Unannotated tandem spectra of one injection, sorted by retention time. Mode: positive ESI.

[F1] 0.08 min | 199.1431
57.9397=0.102  98.9583=0.353  98.9731=0.389  113.9787=0.071  116.9427=0.174  138.9619=0.189  139.9967=0.095  157.0967=0.126  157.9678=1.000  158.0086=0.458

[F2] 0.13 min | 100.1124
53.0429=0.040  55.0556=0.891  55.0777=0.020  59.0590=0.099  83.0839=0.742  100.1089=1.000

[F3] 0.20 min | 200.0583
54.9859=0.074  71.9522=0.033  98.9723=1.000  139.9965=0.207  158.9898=0.076  159.0266=0.122

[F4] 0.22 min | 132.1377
58.0657=0.102  72.0822=0.025  74.0592=0.022  86.0947=0.823  90.0892=0.033  100.1076=0.031  114.1254=0.067  115.0809=0.035  115.1314=0.051  132.1343=1.000

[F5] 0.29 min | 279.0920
98.9758=0.669  149.0226=0.305  158.9958=0.469  159.0322=0.224  201.0453=0.396  205.0855=0.037  219.0169=0.120  219.0539=0.162  219.0902=0.083  279.0922=1.000

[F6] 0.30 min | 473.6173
103.0347=0.127  133.0821=0.411  147.0504=0.163  177.1027=0.128  415.2246=0.156  462.2521=0.847  462.2914=0.124  464.7535=0.373  467.9248=1.000  468.2569=0.208

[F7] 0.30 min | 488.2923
89.0590=0.151  103.0426=0.216  113.0651=0.134  133.0862=0.198  177.1141=0.107  331.1813=0.083  459.2802=0.221  471.2651=0.199  476.9460=0.540  488.2982=1.000

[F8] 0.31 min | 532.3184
89.0617=0.129  133.0865=0.214  177.1132=0.139  239.1572=0.099  327.1998=0.100  371.2271=0.119  520.9690=0.358  526.6475=0.565  526.9796=0.274  532.3199=1.000

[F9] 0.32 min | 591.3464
89.0597=0.125  133.0864=0.237  574.3149=0.158  578.3422=0.122  579.6714=0.109  582.6042=0.151  582.8336=0.616  585.3421=0.175  586.8562=0.205  591.3466=1.000

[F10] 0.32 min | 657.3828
89.0616=0.038  133.0855=0.092  177.1133=0.051  327.1946=0.034  503.3067=0.035  640.3592=0.097  648.6385=0.044  648.8689=0.358  652.8823=0.032  657.3837=1.000

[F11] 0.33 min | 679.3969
89.0615=0.054  133.0861=0.129  177.1138=0.046  662.0363=0.057  662.3738=0.119  667.7280=0.153  668.0579=0.056  670.8853=0.316  673.4055=0.151  679.3995=1.000

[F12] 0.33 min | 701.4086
89.0616=0.030  133.0845=0.059  177.1095=0.032  415.2552=0.028  551.3093=0.023  684.3548=0.024  684.3876=0.050  692.8950=0.276  696.9194=0.039  701.4106=1.000

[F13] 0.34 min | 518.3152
89.0617=0.061  133.0859=0.137  177.1115=0.115  243.1142=0.056  419.2180=0.059  436.2318=0.060  479.2870=0.063  501.2913=0.483  509.8094=0.622  518.3161=1.000

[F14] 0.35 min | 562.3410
89.0626=0.101  112.8939=0.094  133.0866=0.145  177.1194=0.059  239.1479=0.137  534.9246=0.093  545.3204=0.741  553.8265=0.732  554.3341=0.171  562.3423=1.000

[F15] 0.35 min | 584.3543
89.0624=0.081  112.8969=0.073  133.0857=0.179  177.1106=0.113  327.2022=0.061  415.2626=0.083  551.5709=0.082  567.3303=0.384  575.8450=0.835  584.3503=1.000

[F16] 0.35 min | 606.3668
89.0619=0.064  133.0856=0.082  177.1161=0.078  283.1697=0.078  508.6097=0.060  557.2422=0.078  589.3470=0.365  597.8535=0.552  604.3602=0.106  606.3685=1.000

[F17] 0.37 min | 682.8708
268.8354=0.086  270.8256=0.114  312.8372=0.074  428.7677=0.078  497.2326=0.097  502.8674=0.070  584.6968=0.069  673.7955=0.107  674.3588=0.412  682.8729=1.000

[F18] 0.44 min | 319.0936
94.9311=0.060  136.9402=0.146  138.9383=0.187  218.9419=0.046  220.9384=0.092  220.9838=0.018  234.9205=0.019  236.9178=0.050  274.9081=0.044  319.0929=1.000

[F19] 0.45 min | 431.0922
136.9397=0.059  152.0669=0.024  180.0606=0.043  181.0629=0.088  234.9171=0.071  257.0960=0.092  273.0921=0.222  274.0974=0.210  332.8876=0.045  431.0930=1.000

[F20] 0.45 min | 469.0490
114.8921=0.071  133.0801=0.228  136.9388=0.232  469.0535=1.000

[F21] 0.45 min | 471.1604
59.0647=0.031  471.1566=1.000

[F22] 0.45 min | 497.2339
136.9422=0.204  218.9405=0.223  234.9162=0.105  300.9368=0.048  300.9443=0.285  316.9046=0.098  316.9229=0.134  317.0687=0.049  398.9123=0.082  497.2347=1.000

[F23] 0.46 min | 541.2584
136.9413=0.033  261.1105=0.045  294.9347=0.072  361.1218=0.106  376.9326=0.122  425.1268=0.144  523.7960=0.032  541.2565=1.000

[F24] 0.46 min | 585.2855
89.0644=0.045  177.1158=0.033  277.0786=0.038  299.1363=0.086  376.9706=0.015  425.1384=0.073  567.8316=0.048  568.3345=0.036  576.3483=0.078  585.2881=1.000

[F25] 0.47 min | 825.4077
824.8635=0.041  825.0803=0.020  825.1573=0.123  825.3134=0.041  825.4091=1.000  825.4412=0.445

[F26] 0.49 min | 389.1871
87.0316=0.020  105.0682=0.250  106.0726=0.318  107.0792=0.049  122.0623=0.035  136.9700=0.012  269.1208=0.026  291.0815=0.018  291.1030=0.108  389.1879=1.000

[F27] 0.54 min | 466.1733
337.0265=0.464  393.0866=1.000  449.1472=0.923

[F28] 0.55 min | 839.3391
425.1368=0.274  453.1684=1.000  839.3381=0.184

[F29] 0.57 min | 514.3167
83.0868=0.014  100.1134=0.110  119.0860=0.052  135.0796=0.008  281.1387=0.011  415.2121=0.115  454.1587=0.034  456.1648=0.007  512.6580=0.009  514.3167=1.000

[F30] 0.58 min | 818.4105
119.0859=0.107  135.0808=0.028  281.1391=0.052  387.1809=0.241  404.2065=0.142  415.2113=1.000  432.2376=0.555  818.4100=0.290

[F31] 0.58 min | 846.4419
119.0862=0.117  135.0809=0.035  281.1391=0.069  415.2116=1.000  432.2384=0.434  846.4419=0.187

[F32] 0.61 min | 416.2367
91.0558=0.035  107.0871=0.028  117.0718=0.025  118.0750=0.021  119.0868=1.000  120.0901=0.622  133.0634=0.025  135.0819=0.077  136.0855=0.056  282.1415=0.027

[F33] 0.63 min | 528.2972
119.0906=0.185  135.0788=0.270  334.0574=0.155  394.0707=0.168  415.2093=0.594  415.2306=0.637  454.1683=0.383  454.1945=0.180  468.1331=1.000  528.2995=0.681

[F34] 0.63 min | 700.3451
119.0823=0.021  201.0564=0.127  286.1448=1.000  286.2745=0.353  286.2952=0.021  415.2228=0.035  453.1729=0.125  454.1721=0.084  700.3447=0.221

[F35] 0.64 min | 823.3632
409.1612=0.143  437.1947=1.000  453.1685=0.034  823.3755=0.273

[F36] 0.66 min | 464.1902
259.0145=0.061  335.0490=0.059  353.1903=0.033  391.1080=0.632  415.2109=0.042  447.1710=1.000  464.1955=0.164

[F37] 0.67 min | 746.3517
119.0866=0.113  135.0795=0.030  149.0598=0.020  281.1361=0.049  295.1205=0.023  415.2120=1.000  432.2380=0.489  746.3547=0.060

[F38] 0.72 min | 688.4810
119.0893=0.028  212.2386=0.087  274.2742=1.000  415.2084=0.103  432.2397=0.041  437.1924=0.061  438.1937=0.042  453.1695=0.028  688.4796=0.311

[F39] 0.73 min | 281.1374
69.0364=0.192  91.0542=0.114  105.0700=0.144  107.0861=0.379  119.0856=0.084  129.0552=0.060  133.0645=0.650  135.0811=0.846  147.0662=0.202  281.1416=1.000

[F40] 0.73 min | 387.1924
105.0690=0.046  175.0155=0.510  231.0748=0.077  275.0660=0.081  275.0768=0.042  314.1236=0.154  331.1311=1.000  370.1820=0.122  370.1989=0.051  387.1915=0.984

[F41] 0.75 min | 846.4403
119.0861=0.107  135.0803=0.030  281.1389=0.068  415.2117=1.000  432.2385=0.264  846.4415=0.130

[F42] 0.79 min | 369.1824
83.0505=0.109  173.0980=0.021  175.0111=0.032  175.0165=0.024  227.0486=0.040  257.0560=0.157  313.1203=1.000  369.1854=0.792

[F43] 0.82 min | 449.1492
83.0512=0.026  147.1146=0.025  163.0151=0.050  175.0260=0.016  187.0127=0.022  260.9921=0.105  337.0243=0.366  393.0869=0.703  431.9055=0.025  449.1469=1.000

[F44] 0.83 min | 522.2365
260.9934=0.059  337.0258=0.122  393.0883=0.443  449.1492=1.000  466.1704=0.027  505.2090=0.062  522.2415=0.185

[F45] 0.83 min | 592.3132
88.1124=0.283  592.3177=1.000

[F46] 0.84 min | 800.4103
119.0881=0.093  251.1194=0.028  281.1333=0.055  313.1228=0.134  369.1853=0.406  386.2075=0.190  415.2116=1.000  432.2379=0.229  454.1651=0.027  800.4017=0.180

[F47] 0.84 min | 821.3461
407.1328=0.051  407.1839=0.702  437.1930=1.000  453.1667=0.522  761.0501=0.028

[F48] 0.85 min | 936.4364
119.0854=0.089  281.1363=0.073  393.0873=0.084  415.2122=1.000  432.2413=0.309  437.1941=0.096  449.1488=0.540  505.2159=0.064  522.2361=0.241  936.4458=0.437

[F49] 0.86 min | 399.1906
83.0493=0.039  119.0840=0.188  175.0132=0.095  227.0578=0.043  256.9588=0.310  287.0678=0.194  338.9641=0.211  343.1343=1.000  343.1572=0.053  399.1944=0.657

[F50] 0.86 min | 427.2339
59.0641=0.100  59.0694=0.106  427.2387=1.000

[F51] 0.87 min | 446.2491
59.0607=0.036  119.0806=0.068  119.0894=0.106  133.1001=0.143  295.1619=0.106  386.0510=0.122  428.8863=0.247  429.2303=1.000  429.2594=0.064  446.2543=0.404

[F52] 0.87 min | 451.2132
165.0268=0.143  175.0144=0.314  331.1278=0.582  339.0316=0.232  377.0882=0.144  395.0946=1.000  433.1528=0.293  433.1695=0.555  434.1697=0.501  451.2086=0.976

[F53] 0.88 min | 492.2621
88.1144=0.127  363.1620=0.172  447.2144=0.763  475.3069=0.197  492.2554=1.000

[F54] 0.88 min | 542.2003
167.0054=0.042  337.0289=0.044  413.0540=0.321  469.1188=0.677  489.1421=0.071  524.8974=0.111  525.1806=1.000  542.1943=0.038

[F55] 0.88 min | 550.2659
260.9916=0.014  385.1599=0.013  393.0850=0.139  438.2018=0.019  449.1476=0.235  494.2093=0.146  494.2376=0.017  505.2405=0.025  548.5084=0.021  550.2726=1.000

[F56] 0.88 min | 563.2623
59.0647=0.095  133.0886=0.016  527.0937=0.108  563.2657=1.000

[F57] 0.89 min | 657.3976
140.1453=0.106  289.2273=1.000  365.1308=0.028  437.1881=0.062  551.1428=0.035  553.1475=0.070  595.1047=0.079  597.0869=0.073  657.3924=0.041  657.4066=0.073

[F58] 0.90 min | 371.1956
59.0639=0.499  119.0929=0.278  157.1030=0.228  175.0131=0.601  185.1347=0.459  204.9707=0.208  221.1565=0.405  268.2616=0.238  311.2075=0.192  315.1311=1.000

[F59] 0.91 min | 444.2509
59.0641=0.041  115.0527=0.014  119.0873=0.174  287.0641=0.091  343.1214=0.112  343.1399=0.185  399.1831=0.269  399.2141=0.027  427.2046=0.251  444.2547=1.000

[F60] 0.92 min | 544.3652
88.1136=0.164  415.0522=0.075  438.1952=0.046  470.1314=0.062  471.1187=0.117  471.1378=0.071  488.0883=0.077  488.1122=0.272  527.1877=0.381  544.3610=1.000

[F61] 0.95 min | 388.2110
129.0560=0.041  133.0629=0.063  163.0767=0.102  175.0142=0.164  259.0735=0.061  315.1345=0.344  343.1566=0.061  371.1953=0.474  371.3159=0.035  388.2118=1.000

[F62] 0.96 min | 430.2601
88.1140=0.325  133.0641=0.722  251.1268=0.651  263.1333=0.041  279.1237=0.098  385.1878=0.051  385.2096=0.094  413.1928=0.305  413.2333=0.089  430.2546=1.000

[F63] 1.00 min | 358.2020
91.0559=0.085  135.0916=0.152  149.0238=0.197  152.0608=0.039  205.0842=0.125  256.9607=0.086  313.1436=0.321  341.0916=0.646  341.1368=0.040  358.1995=1.000

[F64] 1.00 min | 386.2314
74.0983=0.187  133.0644=0.103  159.0806=0.129  173.0953=0.152  173.1343=0.102  201.1279=0.138  215.1422=0.370  219.1363=0.225  313.1203=1.000  369.1843=0.526

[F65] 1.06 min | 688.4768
274.2729=1.000  289.2317=0.022  653.2960=0.025  653.3195=0.028  671.3291=0.034

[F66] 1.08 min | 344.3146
98.9849=0.077  174.9926=0.077  215.0229=0.074  228.0942=0.044  233.0383=0.035  251.0033=0.063  251.0466=0.026  327.0076=0.186  327.0789=1.000  344.3158=0.097

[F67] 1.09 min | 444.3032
119.0907=0.073  199.0673=0.166  264.1335=0.065  265.1301=0.087  265.1415=0.065  299.1448=0.069  299.1642=0.184  315.1848=0.118  399.1800=0.053  399.2462=1.000

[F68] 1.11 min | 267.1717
80.9772=0.180  98.9855=1.000  155.0458=0.397  211.1124=0.135

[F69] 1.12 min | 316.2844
57.0739=0.096  109.0997=0.092  137.1285=0.081  155.1439=0.128  235.2443=0.196  245.2264=0.177  263.2374=0.381  281.2468=1.000  299.2568=0.646  316.2887=0.188

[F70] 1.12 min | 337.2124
59.0637=0.277  105.0714=0.089  133.0679=0.137  159.1215=0.022  187.1134=0.142  216.9509=0.115  279.0995=0.203  337.2141=1.000

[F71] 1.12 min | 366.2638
88.1138=1.000  201.0401=0.022  201.0596=0.022  279.0916=0.208  366.2675=0.362

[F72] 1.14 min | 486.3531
88.1130=0.351  119.0868=0.049  441.2342=0.027  469.2657=0.090  486.3550=1.000

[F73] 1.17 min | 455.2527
59.0642=0.410  119.0881=0.136  337.2164=0.047  455.2514=1.000

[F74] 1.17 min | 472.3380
74.1023=0.045  119.0854=0.418  133.0664=0.043  135.0809=0.064  263.1293=0.061  303.1577=0.040  399.2629=0.068  427.2163=0.063  454.2023=0.034  455.2398=1.000

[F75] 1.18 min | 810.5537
89.0614=0.008  133.0842=0.021  177.1104=0.015  247.2093=0.018  263.1266=0.019  291.2300=0.019  397.2015=0.190  793.5277=0.110  793.5863=0.010  810.5568=1.000

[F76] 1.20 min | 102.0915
58.0682=0.088  60.0473=0.983  60.0850=0.125  74.0974=0.048  102.0932=1.000

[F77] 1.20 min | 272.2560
60.0524=0.067  212.2313=0.337  212.2453=0.126  219.2097=0.128  237.2277=0.200  240.1645=0.134  255.0743=0.300  255.1232=0.162  255.1442=0.139  255.2349=1.000

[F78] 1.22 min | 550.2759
119.0825=0.484  119.1039=0.112  221.0808=0.253  265.1142=0.100  393.0925=0.243  477.2303=0.268  533.2029=0.283  533.2503=0.527  533.2712=1.000  550.2711=0.208

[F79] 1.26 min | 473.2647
59.0635=0.124  120.0934=0.006  456.2342=0.114  473.2604=1.000

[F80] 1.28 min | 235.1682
57.0782=0.423  133.9748=0.541  179.1054=1.000  218.1015=0.138

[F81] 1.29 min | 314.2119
91.0561=0.134  92.0594=0.051  119.0870=1.000  149.0228=0.108  150.0275=0.042  249.1609=0.143  261.1688=0.143  279.1689=0.083  279.1838=0.121  297.2429=0.190

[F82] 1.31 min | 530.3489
59.0619=0.044  88.1152=0.128  103.0393=0.076  157.0527=0.061  171.1169=0.038  185.1256=0.039  330.2611=0.031  389.2696=1.000  485.2923=0.038  530.3427=0.314

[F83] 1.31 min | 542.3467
100.1115=0.172  133.0856=0.081  249.1246=0.111  371.2359=0.428  419.2021=0.144  469.1093=0.152  483.2408=0.360  483.2594=0.103  525.1794=1.000  542.3434=0.619

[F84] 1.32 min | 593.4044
133.0648=0.163  279.1232=0.331  309.2738=1.000  414.1996=0.157  451.1570=0.280  548.2828=0.607  567.3711=0.157  567.3997=0.524  575.8823=0.290  593.4102=0.570

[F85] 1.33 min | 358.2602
135.0927=0.070  145.1031=0.122  152.0593=0.055  228.1046=0.085  256.9644=0.133  281.2136=0.059  309.1988=0.231  341.0925=1.000  341.1685=0.070  358.2629=0.125

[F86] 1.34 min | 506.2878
105.0722=0.102  119.0490=0.074  249.1102=0.227  365.2661=0.988  369.1731=0.093  489.2243=1.000  489.2591=0.064  506.2830=0.255

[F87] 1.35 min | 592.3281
119.0849=0.168  133.0662=0.064  279.1240=0.036  393.0777=0.128  394.0937=0.121  413.1896=0.058  450.1562=0.122  547.2645=0.303  575.2280=0.052  592.3322=1.000

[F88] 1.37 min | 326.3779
88.1162=0.055  161.1289=0.021  186.2247=0.023  249.1881=0.035  267.1661=0.202  291.2406=0.038  309.2031=0.029  309.2228=0.127  309.2497=0.020  326.3808=1.000

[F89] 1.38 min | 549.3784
133.0884=0.350  184.0750=1.000  309.2795=0.305  341.1254=0.446  428.9711=0.180  475.1159=0.252  523.3506=0.959  531.8704=0.500  532.1875=0.434  540.8636=0.202

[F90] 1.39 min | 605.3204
59.0629=0.150  383.1458=0.095  545.2406=0.795  605.3197=1.000

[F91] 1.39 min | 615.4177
177.1118=0.104  267.1596=0.080  283.1712=0.050  309.2789=0.202  555.2106=0.069  589.3935=0.143  589.4293=0.119  597.8785=0.144  597.9066=0.156  615.4129=1.000

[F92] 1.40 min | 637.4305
87.0479=0.035  89.0620=0.027  133.0882=0.137  239.1387=0.029  309.2783=0.367  517.3658=0.130  611.3978=0.458  619.9081=0.626  628.9245=0.071  637.4379=1.000

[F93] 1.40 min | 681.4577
309.2596=0.109  453.1622=0.094  463.2619=0.057  518.3198=0.081  621.3596=0.066  623.3244=0.074  655.4142=0.113  663.9408=0.220  672.9387=0.092  681.4608=1.000

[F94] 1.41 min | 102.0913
58.0696=0.075  59.9078=0.022  60.0481=1.000  60.0845=0.103  72.0859=0.033  74.0996=0.074  102.0938=0.979

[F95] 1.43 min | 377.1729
98.9755=0.056  159.1217=0.053  256.9654=1.000  274.9738=0.070  317.0152=0.200  317.1699=0.200  317.1852=0.268  377.1679=0.903

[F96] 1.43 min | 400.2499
74.0986=0.033  119.0826=0.190  119.0884=0.253  133.0665=0.223  249.1503=0.244  383.2325=0.378  400.2493=1.000

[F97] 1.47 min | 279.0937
54.9903=0.057  98.9770=0.631  149.0208=0.250  158.9965=0.471  159.0317=0.151  201.0446=0.567  205.0870=0.111  219.0190=0.049  219.0505=0.106  279.0970=1.000

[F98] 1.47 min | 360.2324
105.0337=0.312  163.0747=1.000  214.9542=0.270  325.2688=0.332  342.2418=0.170  343.0940=0.256  343.1471=0.128  343.1604=0.128  343.2818=0.171  360.2345=0.622

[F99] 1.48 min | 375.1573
141.0734=0.602  142.0794=0.302  157.0963=0.318  173.0553=1.000  225.0792=0.253  229.9190=0.768  256.9712=0.203  315.0191=0.600

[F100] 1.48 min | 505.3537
59.0627=0.196  133.0912=0.064  227.1999=0.166  309.2608=0.291  309.2789=0.162  364.2957=1.000  445.1763=0.078  479.3144=0.282  487.8346=0.325  505.3519=0.165

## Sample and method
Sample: method: positive ion mode; run type: pooled QC
Title: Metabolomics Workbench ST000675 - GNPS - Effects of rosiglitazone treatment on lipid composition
